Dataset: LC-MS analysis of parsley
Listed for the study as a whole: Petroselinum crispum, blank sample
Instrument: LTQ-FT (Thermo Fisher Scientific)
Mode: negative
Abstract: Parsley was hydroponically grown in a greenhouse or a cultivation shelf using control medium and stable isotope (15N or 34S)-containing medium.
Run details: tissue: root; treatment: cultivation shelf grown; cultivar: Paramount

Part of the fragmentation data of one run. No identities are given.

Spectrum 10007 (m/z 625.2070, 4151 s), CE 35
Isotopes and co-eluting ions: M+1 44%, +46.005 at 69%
<pre>
326.2298 [3]
339.1329 [18]
341.1695 [97]
367.1357 [87]
385.1357 [5]
445.1569 [3]
446.2609 [4]
459.2881 [52]
461.3212 [100]
505.2500 [64]
</pre>

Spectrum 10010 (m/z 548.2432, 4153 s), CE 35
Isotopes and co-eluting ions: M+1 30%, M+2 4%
<pre>
176.8738 [1]
179.0346 [6]
254.1858 [8]
272.2154 [8]
288.0568 [5]
306.1152 [100]
421.2340 [1]
485.3354 [4]
504.3819 [2]
530.4405 [2]
</pre>

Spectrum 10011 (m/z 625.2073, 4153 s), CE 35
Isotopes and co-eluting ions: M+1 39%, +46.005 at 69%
<pre>
326.0737 [4]
339.1938 [26]
341.2440 [91]
351.3032 [5]
367.2304 [89]
384.9390 [4]
446.3654 [3]
459.2834 [46]
461.2730 [100]
505.2269 [63]
</pre>

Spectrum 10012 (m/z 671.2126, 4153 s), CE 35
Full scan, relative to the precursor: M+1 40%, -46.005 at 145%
<pre>
254.0989 [34]
306.0612 [36]
610.5352 [20]
611.6215 [22]
620.3666 [18]
625.0466 [22]
638.2643 [100]
639.2897 [54]
652.2761 [41]
653.2947 [44]
</pre>

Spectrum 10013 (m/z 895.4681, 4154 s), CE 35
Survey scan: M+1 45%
<pre>
523.4251 [21]
524.5928 [8]
595.3499 [26]
596.3832 [13]
700.3981 [1]
701.5760 [100]
702.5613 [68]
745.4305 [6]
746.4091 [4]
851.5321 [2]
</pre>

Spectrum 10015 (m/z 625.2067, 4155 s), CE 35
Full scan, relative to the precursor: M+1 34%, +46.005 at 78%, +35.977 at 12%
<pre>
326.0731 [3]
339.1021 [20]
341.1699 [94]
353.2481 [3]
367.1672 [91]
384.9601 [5]
446.3382 [5]
459.3070 [44]
461.2128 [100]
505.2441 [58]
</pre>

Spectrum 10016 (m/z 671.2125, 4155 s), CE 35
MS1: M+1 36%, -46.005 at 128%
<pre>
254.0059 [48]
272.1710 [60]
306.0894 [60]
522.4432 [33]
560.5342 [33]
627.5566 [27]
638.3508 [100]
639.2831 [41]
652.3052 [69]
653.0815 [27]
</pre>

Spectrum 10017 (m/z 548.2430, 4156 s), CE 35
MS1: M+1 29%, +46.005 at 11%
<pre>
179.1053 [5]
210.0425 [5]
254.2186 [19]
272.1588 [20]
288.1885 [17]
306.0642 [100]
308.0783 [4]
454.3271 [6]
506.9094 [4]
532.2991 [5]
</pre>

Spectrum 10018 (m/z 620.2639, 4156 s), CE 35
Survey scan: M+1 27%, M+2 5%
<pre>
326.2352 [30]
359.9678 [31]
361.2289 [39]
362.2202 [31]
378.1475 [85]
379.1865 [100]
380.2117 [97]
492.1591 [33]
577.5560 [31]
578.3822 [54]
</pre>

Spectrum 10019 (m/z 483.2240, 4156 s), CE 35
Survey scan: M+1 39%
<pre>
151.0569 [2]
180.0210 [13]
246.1534 [31]
275.1798 [3]
283.2032 [4]
327.2118 [3]
378.1616 [2]
395.3831 [3]
439.4239 [100]
465.2391 [5]
</pre>

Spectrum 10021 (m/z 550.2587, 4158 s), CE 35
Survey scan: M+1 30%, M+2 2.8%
<pre>
177.1345 [2]
179.0321 [5]
210.0730 [4]
254.1646 [19]
272.1675 [13]
288.1023 [18]
306.1261 [100]
308.2838 [2]
454.4258 [2]
532.4019 [4]
</pre>

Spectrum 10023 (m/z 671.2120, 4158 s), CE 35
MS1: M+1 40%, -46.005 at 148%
<pre>
306.0791 [57]
553.6498 [100]
586.6730 [31]
594.5031 [63]
610.3892 [34]
638.1707 [81]
639.3113 [74]
641.1013 [70]
652.2692 [58]
661.6029 [31]
</pre>

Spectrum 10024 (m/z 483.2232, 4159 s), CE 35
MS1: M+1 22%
<pre>
151.0734 [4]
180.0477 [12]
246.2571 [26]
275.1856 [9]
302.0547 [2]
327.1595 [3]
353.3981 [3]
378.3256 [3]
395.3745 [3]
439.3187 [100]
</pre>

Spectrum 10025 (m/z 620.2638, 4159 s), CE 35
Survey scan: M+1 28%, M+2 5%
<pre>
231.0542 [16]
360.2011 [22]
361.2413 [17]
378.2925 [84]
379.2693 [100]
380.2872 [45]
577.3305 [59]
578.3185 [42]
603.2377 [16]
604.1664 [17]
</pre>

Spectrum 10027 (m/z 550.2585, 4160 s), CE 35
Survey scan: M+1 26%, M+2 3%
<pre>
179.0483 [4]
210.0701 [3]
254.1385 [20]
272.1713 [20]
288.1130 [15]
306.1381 [100]
532.2253 [8]
</pre>

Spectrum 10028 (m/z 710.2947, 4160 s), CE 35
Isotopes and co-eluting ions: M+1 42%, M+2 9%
<pre>
272.0911 [11]
306.1904 [69]
360.1501 [29]
378.1540 [22]
450.1907 [33]
468.2810 [100]
548.3031 [18]
620.2675 [21]
666.2485 [11]
692.6768 [11]
</pre>

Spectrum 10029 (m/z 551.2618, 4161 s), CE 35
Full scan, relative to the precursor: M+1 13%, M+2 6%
<pre>
210.0558 [4]
254.1457 [25]
255.1545 [15]
272.0758 [20]
273.1123 [13]
288.1423 [14]
289.1469 [9]
306.1303 [100]
307.1454 [73]
533.3461 [8]
</pre>

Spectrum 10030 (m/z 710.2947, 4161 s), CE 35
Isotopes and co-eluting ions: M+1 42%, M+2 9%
<pre>
306.1176 [85]
360.1613 [24]
378.1777 [13]
450.1873 [32]
468.2055 [100]
469.3198 [23]
517.3153 [38]
549.3466 [14]
620.3339 [20]
693.1956 [16]
</pre>

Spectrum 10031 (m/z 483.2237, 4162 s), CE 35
<pre>
151.1346 [2]
180.0409 [8]
246.1902 [33]
275.2265 [6]
283.3241 [2]
327.2064 [5]
353.3329 [3]
395.2750 [4]
439.3187 [100]
465.1873 [3]
</pre>

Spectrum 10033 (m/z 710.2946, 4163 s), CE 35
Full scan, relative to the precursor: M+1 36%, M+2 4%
<pre>
254.1222 [18]
288.0028 [12]
306.1037 [73]
326.2826 [11]
360.1890 [29]
378.1388 [20]
450.2234 [44]
468.2481 [100]
548.2977 [22]
620.2702 [17]
</pre>

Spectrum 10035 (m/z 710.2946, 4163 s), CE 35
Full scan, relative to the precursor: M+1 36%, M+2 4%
<pre>
254.1183 [30]
288.1733 [19]
306.1426 [86]
307.1437 [19]
360.0917 [35]
450.1675 [46]
451.3102 [21]
468.2574 [100]
469.3267 [60]
517.2977 [37]
</pre>

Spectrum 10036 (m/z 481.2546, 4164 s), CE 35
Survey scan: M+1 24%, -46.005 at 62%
<pre>
207.2627 [18]
249.1468 [65]
270.0847 [59]
281.2461 [19]
325.1292 [21]
373.1886 [23]
409.1974 [100]
435.1282 [26]
445.4622 [35]
463.3549 [53]
</pre>

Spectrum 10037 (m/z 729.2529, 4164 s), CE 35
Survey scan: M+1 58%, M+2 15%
<pre>
309.3376 [48]
343.2505 [25]
357.2451 [36]
503.3835 [59]
517.3018 [63]
535.3143 [25]
553.3408 [24]
577.8715 [14]
685.4445 [27]
711.2813 [100]
</pre>

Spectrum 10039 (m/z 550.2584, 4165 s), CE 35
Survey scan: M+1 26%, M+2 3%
<pre>
178.9970 [5]
254.0908 [23]
255.1249 [7]
272.1746 [22]
273.1781 [7]
288.0499 [20]
289.1278 [8]
306.0961 [100]
307.1385 [44]
532.3276 [5]
</pre>

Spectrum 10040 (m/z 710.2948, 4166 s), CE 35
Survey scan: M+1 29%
<pre>
254.1201 [13]
306.1819 [68]
307.0599 [12]
360.1168 [27]
450.2333 [36]
468.1871 [100]
469.1733 [29]
517.2705 [20]
548.1197 [15]
620.2349 [16]
</pre>

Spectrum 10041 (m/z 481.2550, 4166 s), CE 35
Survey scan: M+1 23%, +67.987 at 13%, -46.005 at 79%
<pre>
249.0443 [56]
280.9485 [35]
331.1712 [29]
405.3202 [20]
409.1945 [46]
434.8494 [100]
437.3499 [39]
445.2474 [25]
458.6572 [46]
463.1268 [30]
</pre>

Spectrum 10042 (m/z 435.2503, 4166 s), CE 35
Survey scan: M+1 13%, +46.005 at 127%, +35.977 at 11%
<pre>
281.0241 [30]
284.2984 [27]
339.1219 [41]
353.2473 [47]
355.0669 [31]
357.3864 [40]
389.0692 [33]
391.2022 [63]
403.2258 [100]
417.5043 [26]
</pre>

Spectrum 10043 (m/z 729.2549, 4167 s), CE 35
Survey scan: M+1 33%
<pre>
309.1467 [38]
343.2083 [22]
353.1924 [26]
357.0919 [15]
503.3138 [42]
505.2607 [20]
517.3537 [44]
535.1640 [34]
685.2340 [21]
711.2891 [100]
</pre>

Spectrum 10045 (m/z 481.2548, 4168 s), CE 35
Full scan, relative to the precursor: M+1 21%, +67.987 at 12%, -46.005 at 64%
<pre>
230.9428 [44]
249.1041 [77]
365.2010 [24]
409.1125 [24]
416.2925 [33]
421.2079 [27]
435.1208 [100]
437.3608 [42]
446.3922 [27]
463.1289 [27]
</pre>

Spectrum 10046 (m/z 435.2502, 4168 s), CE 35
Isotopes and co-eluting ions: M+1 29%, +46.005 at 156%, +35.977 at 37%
<pre>
238.1812 [24]
249.1435 [45]
267.2803 [47]
281.3246 [20]
357.3115 [40]
389.1542 [81]
391.2625 [43]
400.0360 [34]
403.0922 [100]
417.0196 [22]
</pre>

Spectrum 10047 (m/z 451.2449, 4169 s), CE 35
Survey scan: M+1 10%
<pre>
207.0801 [36]
222.1322 [29]
238.9934 [54]
246.9647 [34]
265.0842 [100]
279.1977 [36]
297.0747 [38]
405.3108 [31]
407.2469 [44]
419.2832 [96]
</pre>

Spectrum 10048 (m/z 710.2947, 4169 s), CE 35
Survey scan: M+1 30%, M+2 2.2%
<pre>
306.1127 [71]
307.0778 [27]
360.1841 [24]
450.2924 [33]
468.2131 [44]
469.1673 [100]
470.2394 [28]
518.3330 [28]
549.2830 [38]
621.2170 [21]
</pre>

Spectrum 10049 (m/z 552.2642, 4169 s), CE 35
<pre>
254.1102 [15]
255.0408 [7]
272.1726 [17]
273.1870 [8]
289.1942 [7]
290.2179 [15]
306.1377 [35]
307.1954 [47]
308.2064 [100]
534.0972 [15]
</pre>

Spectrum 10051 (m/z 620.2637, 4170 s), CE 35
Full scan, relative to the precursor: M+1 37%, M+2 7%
<pre>
197.2088 [16]
230.8991 [17]
326.3198 [16]
360.2264 [34]
378.2739 [100]
492.8975 [14]
532.3760 [14]
574.2719 [14]
576.5574 [36]
602.1906 [36]
</pre>

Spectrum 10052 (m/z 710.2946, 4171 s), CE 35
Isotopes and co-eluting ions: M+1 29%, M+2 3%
<pre>
254.1834 [21]
306.1513 [100]
307.1517 [27]
308.1902 [29]
361.2870 [27]
378.2739 [25]
451.1452 [26]
468.2524 [44]
469.1895 [38]
470.2639 [63]
</pre>

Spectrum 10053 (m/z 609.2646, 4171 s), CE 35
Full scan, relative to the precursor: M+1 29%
<pre>
345.2763 [22]
487.5071 [21]
491.0933 [25]
505.2394 [53]
515.3950 [20]
517.2451 [74]
533.4023 [26]
565.3163 [42]
577.1924 [100]
591.5546 [19]
</pre>

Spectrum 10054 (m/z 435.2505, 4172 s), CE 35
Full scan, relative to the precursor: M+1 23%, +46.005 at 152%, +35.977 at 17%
<pre>
221.2181 [43]
249.0673 [66]
283.1932 [42]
353.3591 [49]
371.3676 [35]
388.9487 [75]
391.3846 [81]
400.0909 [100]
403.1275 [91]
417.1620 [83]
</pre>

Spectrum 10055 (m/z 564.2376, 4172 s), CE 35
<pre>
179.1078 [6]
249.1800 [6]
269.1448 [70]
270.1105 [100]
306.0812 [34]
432.2915 [32]
444.1772 [9]
542.4354 [7]
546.7872 [8]
549.0995 [7]
</pre>

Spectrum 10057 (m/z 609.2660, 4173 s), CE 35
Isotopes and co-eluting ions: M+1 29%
<pre>
347.2989 [16]
473.1905 [30]
487.2673 [23]
491.4067 [26]
505.3135 [69]
517.3132 [64]
533.2090 [35]
565.3866 [51]
577.1432 [100]
590.6457 [15]
</pre>

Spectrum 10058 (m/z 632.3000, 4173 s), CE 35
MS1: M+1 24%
<pre>
179.0229 [1]
210.1234 [5]
254.0048 [17]
272.0956 [100]
359.3570 [15]
503.1146 [5]
585.4824 [3]
586.3695 [3]
591.2881 [1]
614.3352 [3]
</pre>

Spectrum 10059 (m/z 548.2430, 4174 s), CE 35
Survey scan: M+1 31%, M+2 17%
<pre>
288.1469 [27]
306.1094 [100]
353.2057 [15]
354.1677 [15]
360.6874 [11]
382.0650 [10]
496.1689 [9]
504.3571 [34]
510.2106 [38]
530.2647 [25]
</pre>

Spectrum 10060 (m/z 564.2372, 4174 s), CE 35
<pre>
249.1718 [7]
269.1236 [80]
270.1691 [100]
272.2417 [11]
306.0991 [34]
432.2421 [19]
444.2853 [7]
519.2410 [20]
528.2194 [18]
546.0757 [8]
</pre>

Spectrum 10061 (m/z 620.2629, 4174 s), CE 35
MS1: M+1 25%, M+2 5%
<pre>
179.1455 [28]
193.2112 [27]
293.3165 [20]
344.3776 [28]
360.0980 [21]
378.3163 [100]
447.2524 [19]
473.3889 [26]
544.4001 [25]
559.5305 [16]
</pre>

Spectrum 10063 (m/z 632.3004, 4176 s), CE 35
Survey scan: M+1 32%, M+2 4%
<pre>
179.0440 [4]
210.1677 [5]
254.0354 [22]
272.1747 [100]
288.1243 [1]
306.1081 [3]
359.3528 [17]
503.3316 [2]
557.0775 [1]
588.4257 [1]
</pre>

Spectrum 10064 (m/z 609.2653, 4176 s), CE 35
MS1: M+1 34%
<pre>
264.3004 [11]
332.2502 [9]
473.2021 [33]
487.3321 [31]
491.2360 [11]
505.2783 [42]
517.1941 [55]
533.3990 [26]
565.2369 [28]
577.2346 [100]
</pre>

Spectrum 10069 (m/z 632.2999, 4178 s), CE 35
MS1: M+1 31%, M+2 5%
<pre>
179.1151 [3]
210.1881 [4]
254.1224 [19]
272.1942 [100]
306.1451 [3]
359.3312 [15]
503.2025 [3]
</pre>

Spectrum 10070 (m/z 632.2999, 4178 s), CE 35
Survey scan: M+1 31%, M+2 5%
<pre>
178.9926 [3]
210.1201 [4]
254.1564 [21]
255.2476 [3]
272.0842 [100]
273.0705 [8]
306.0919 [3]
359.2559 [17]
360.3304 [3]
503.3158 [4]
</pre>

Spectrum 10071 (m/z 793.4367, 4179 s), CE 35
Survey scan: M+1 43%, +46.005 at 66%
<pre>
453.5543 [12]
455.4467 [15]
523.4388 [41]
537.4197 [5]
551.4641 [8]
569.4646 [18]
587.5626 [7]
595.4632 [2]
613.5317 [100]
731.6035 [27]
</pre>

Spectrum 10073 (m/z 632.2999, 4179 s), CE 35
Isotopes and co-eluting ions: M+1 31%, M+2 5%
<pre>
210.1063 [8]
254.1455 [22]
255.1650 [10]
256.0655 [4]
272.1031 [100]
273.0772 [44]
274.0660 [22]
359.3552 [6]
360.3060 [8]
361.3519 [13]
</pre>

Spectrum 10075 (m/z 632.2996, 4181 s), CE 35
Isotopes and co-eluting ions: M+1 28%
<pre>
179.1205 [3]
210.1221 [6]
254.0996 [22]
255.1252 [3]
272.1207 [100]
273.1878 [10]
306.0471 [3]
359.2589 [15]
360.2772 [3]
503.2373 [3]
</pre>

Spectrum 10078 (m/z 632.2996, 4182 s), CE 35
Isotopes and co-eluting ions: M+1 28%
<pre>
210.0190 [4]
254.0697 [28]
255.1844 [10]
256.1649 [4]
272.0759 [100]
273.0797 [55]
274.1222 [18]
359.2557 [7]
360.2928 [11]
361.3969 [11]
</pre>

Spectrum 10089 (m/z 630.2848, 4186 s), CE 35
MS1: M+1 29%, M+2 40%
<pre>
254.1898 [13]
272.1372 [72]
357.2189 [25]
451.4709 [21]
541.5455 [22]
585.1159 [12]
594.5428 [52]
602.2504 [15]
612.6435 [19]
613.6137 [100]
</pre>

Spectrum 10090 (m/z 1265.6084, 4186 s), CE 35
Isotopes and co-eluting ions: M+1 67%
<pre>
582.5098 [37]
683.4910 [27]
759.1844 [26]
947.3114 [54]
1055.5332 [63]
1085.4189 [49]
1127.5397 [26]
1235.5852 [77]
1247.4895 [100]
1248.1617 [24]
</pre>

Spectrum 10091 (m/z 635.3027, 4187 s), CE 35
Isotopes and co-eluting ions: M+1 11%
<pre>
210.1191 [4]
254.0277 [21]
255.1667 [14]
256.0268 [4]
272.1058 [100]
273.1808 [56]
274.1165 [37]
275.1433 [10]
361.3229 [13]
362.3105 [13]
</pre>

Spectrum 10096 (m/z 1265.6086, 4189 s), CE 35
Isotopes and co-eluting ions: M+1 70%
<pre>
773.8726 [85]
919.3583 [23]
993.5632 [28]
1049.3090 [65]
1051.8184 [22]
1111.3552 [29]
1113.2073 [68]
1217.6510 [43]
1235.2612 [39]
1247.2914 [100]
</pre>

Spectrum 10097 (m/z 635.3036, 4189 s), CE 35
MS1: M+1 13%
<pre>
210.1289 [5]
254.0826 [24]
255.1616 [17]
272.0781 [100]
273.0820 [60]
274.1320 [30]
275.1743 [7]
360.3210 [6]
361.2397 [12]
362.3482 [15]
</pre>

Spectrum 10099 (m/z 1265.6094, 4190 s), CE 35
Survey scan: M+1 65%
<pre>
826.0175 [11]
865.5145 [13]
891.5223 [10]
1049.2053 [10]
1051.4470 [11]
1071.5967 [14]
1113.5422 [16]
1201.2606 [11]
1235.6301 [20]
1247.4541 [100]
</pre>

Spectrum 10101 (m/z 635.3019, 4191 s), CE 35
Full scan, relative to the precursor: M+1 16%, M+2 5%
<pre>
254.0503 [19]
255.1182 [12]
256.1695 [4]
272.1337 [100]
273.1208 [48]
274.1418 [21]
275.1154 [5]
360.3401 [5]
361.2518 [13]
362.4244 [7]
</pre>

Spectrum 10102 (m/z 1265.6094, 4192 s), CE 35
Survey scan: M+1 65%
<pre>
702.3344 [7]
837.6666 [17]
905.9755 [9]
1006.1449 [10]
1086.3528 [15]
1106.1138 [100]
1114.4775 [35]
1142.5906 [8]
1153.8082 [23]
1236.5725 [8]
</pre>

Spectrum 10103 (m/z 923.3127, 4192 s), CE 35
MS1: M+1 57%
<pre>
371.2960 [2]
389.2638 [2]
501.1588 [2]
533.2928 [2]
551.2945 [5]
727.2670 [100]
781.1992 [7]
875.4188 [9]
904.6938 [1]
905.3718 [7]
</pre>
